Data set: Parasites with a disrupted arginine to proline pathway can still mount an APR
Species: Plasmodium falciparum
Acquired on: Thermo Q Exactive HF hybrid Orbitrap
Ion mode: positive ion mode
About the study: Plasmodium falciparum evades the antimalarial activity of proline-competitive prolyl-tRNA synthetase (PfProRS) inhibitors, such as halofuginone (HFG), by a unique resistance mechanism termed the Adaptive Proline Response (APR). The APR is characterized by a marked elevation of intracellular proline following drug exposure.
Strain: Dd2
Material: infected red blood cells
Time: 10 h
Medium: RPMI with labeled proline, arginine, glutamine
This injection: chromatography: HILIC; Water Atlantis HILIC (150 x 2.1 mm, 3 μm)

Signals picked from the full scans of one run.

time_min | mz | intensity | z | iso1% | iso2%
7.79 | 442.795 | 9.8e6 | - | - | -
7.79 | 276.871 | 9.0e6 | 1 | 4 | -
7.79 | 358.834 | 8.7e6 | - | - | -
7.79 | 526.757 | 7.7e6 | 1 | 7 | 45
7.79 | 374.808 | 5.4e6 | - | - | -
7.79 | 460.767 | 4.8e6 | 1 | 7 | 16
7.80 | 104.107 | 1.3e7 | - | - | -
7.80 | 542.731 | 9.2e6 | 1 | 7 | 50
7.81 | 104.107 | 2.0e7 | - | - | -
7.82 | 212.852 | 5.9e6 | - | - | -
7.82 | 104.107 | 1.9e7 | 1 | 6 | -
7.82 | 124.923 | 1.6e7 | - | - | -
7.83 | 562.326 | 1.3e7 | 1 | 29 | 6
7.83 | 524.370 | 7.8e6 | 1 | 29 | 4
7.83 | 104.107 | 2.2e7 | 1 | 6 | -
7.83 | 223.972 | 7.4e6 | 1 | 7 | 14
7.83 | 261.927 | 5.8e6 | 1 | 5 | 22
7.84 | 148.060 | 8.0e6 | 1 | 6 | 1
7.85 | 104.107 | 1.9e7 | 1 | 4 | -
7.87 | 122.925 | 6.6e7 | - | - | -
7.88 | 122.925 | 6.1e7 | - | - | -
7.88 | 124.923 | 9.3e6 | - | - | -
7.89 | 214.089 | 1.5e7 | - | - | -
7.89 | 104.107 | 1.4e7 | - | - | -
7.89 | 181.961 | 4.7e6 | 1 | 3 | 14
7.90 | 186.221 | 6.9e6 | - | - | -
7.92 | 104.107 | 1.4e7 | - | - | -
7.95 | 104.107 | 1.8e7 | 1 | 0 | -
7.95 | 496.339 | 1.3e7 | 1 | 26 | 4
7.95 | 534.295 | 9.6e6 | 1 | 27 | 6
7.95 | 186.222 | 7.4e6 | - | - | -
7.96 | 122.925 | 2.6e7 | 1 | 1 | -
7.96 | 104.107 | 1.3e7 | 1 | 0 | -
7.96 | 214.089 | 2.3e7 | 1 | 0 | 4
7.99 | 104.107 | 8.3e6 | - | - | -
8.00 | 214.089 | 1.7e7 | - | - | -
8.00 | 122.925 | 1.5e7 | - | - | -
8.01 | 104.107 | 4.1e6 | - | - | -
8.02 | 186.222 | 8.4e6 | - | - | -
8.05 | 122.925 | 1.1e7 | - | - | -
8.07 | 186.221 | 7.9e6 | - | - | -
8.10 | 132.065 | 1.2e7 | 1 | 6 | 1
8.10 | 186.222 | 7.0e6 | - | - | -
8.10 | 283.069 | 5.5e6 | - | - | -
8.11 | 239.106 | 2.7e8 | 1 | 9 | 5
8.11 | 277.061 | 1.2e8 | 1 | 9 | 7
8.11 | 261.087 | 4.4e7 | 1 | 9 | 4
8.11 | 315.017 | 2.8e7 | 1 | 8 | -
8.11 | 299.043 | 2.2e7 | 1 | 9 | 6
8.11 | 477.204 | 6.4e6 | 1 | 15 | 8
8.11 | 515.160 | 5.0e6 | 1 | 15 | 15
8.12 | 214.089 | 2.6e7 | - | - | -
8.14 | 133.061 | 1.1e7 | 1 | 5 | -
8.19 | 247.166 | 1.2e7 | - | - | -
8.19 | 186.222 | 9.0e6 | - | - | -
8.20 | 133.061 | 5.1e6 | - | - | -
8.21 | 152.093 | 7.9e6 | - | - | -
8.21 | 147.076 | 7.0e6 | - | - | -
8.21 | 135.067 | 6.4e6 | - | - | -
8.22 | 214.089 | 1.9e7 | - | - | -
8.22 | 247.166 | 3.2e7 | - | - | -
8.23 | 152.093 | 3.0e7 | - | - | -
8.23 | 186.221 | 8.7e6 | - | - | -
8.24 | 152.093 | 3.7e7 | - | - | -
8.24 | 147.076 | 2.5e7 | 1 | 4 | 1
8.24 | 124.087 | 7.7e6 | - | - | -
8.25 | 135.067 | 1.8e7 | - | - | -
8.25 | 130.050 | 1.2e7 | 1 | 6 | -
8.25 | 117.068 | 7.4e6 | 1 | 3 | -
8.25 | 190.049 | 4.6e6 | - | - | -
8.26 | 117.068 | 2.2e7 | - | - | -
8.26 | 135.067 | 1.8e7 | - | - | -
8.26 | 174.075 | 6.2e6 | - | - | -
8.26 | 228.005 | 5.5e6 | - | - | -
8.26 | 212.031 | 5.5e6 | - | - | -
8.26 | 116.071 | 5.4e6 | 1 | 5 | -
8.28 | 116.071 | 9.4e6 | 1 | 3 | -
8.28 | 117.068 | 4.1e7 | 1 | 9 | -
8.28 | 214.089 | 2.4e7 | - | - | -
8.28 | 203.139 | 7.2e6 | - | - | -
8.29 | 117.068 | 5.0e7 | 1 | 7 | 1
8.30 | 116.071 | 1.7e7 | 1 | 4 | 25
8.30 | 117.068 | 7.5e7 | 1 | 6 | -
8.32 | 116.071 | 1.9e7 | 1 | 0 | 16
8.32 | 239.106 | 1.0e7 | - | - | -
8.32 | 124.087 | 1.0e7 | - | - | -
8.32 | 203.139 | 3.9e7 | 1 | 0 | 1
8.33 | 214.089 | 2.6e7 | - | - | -
8.36 | 247.166 | 7.4e7 | 1 | 13 | 1
8.36 | 124.087 | 9.9e6 | 1 | 7 | -
8.36 | 186.112 | 6.9e6 | 1 | 9 | 1
8.37 | 117.068 | 1.4e7 | - | - | -
8.39 | 186.222 | 9.9e6 | - | - | -
8.39 | 198.185 | 4.3e6 | - | - | -
8.40 | 104.107 | 1.7e7 | 1 | 3 | -
8.43 | 104.107 | 1.8e8 | 1 | 4 | -
8.45 | 104.107 | 4.4e8 | - | - | -
8.46 | 104.107 | 5.7e8 | 1 | 6 | -
8.46 | 186.222 | 8.7e6 | - | - | -
8.48 | 104.107 | 5.7e8 | 1 | 6 | -
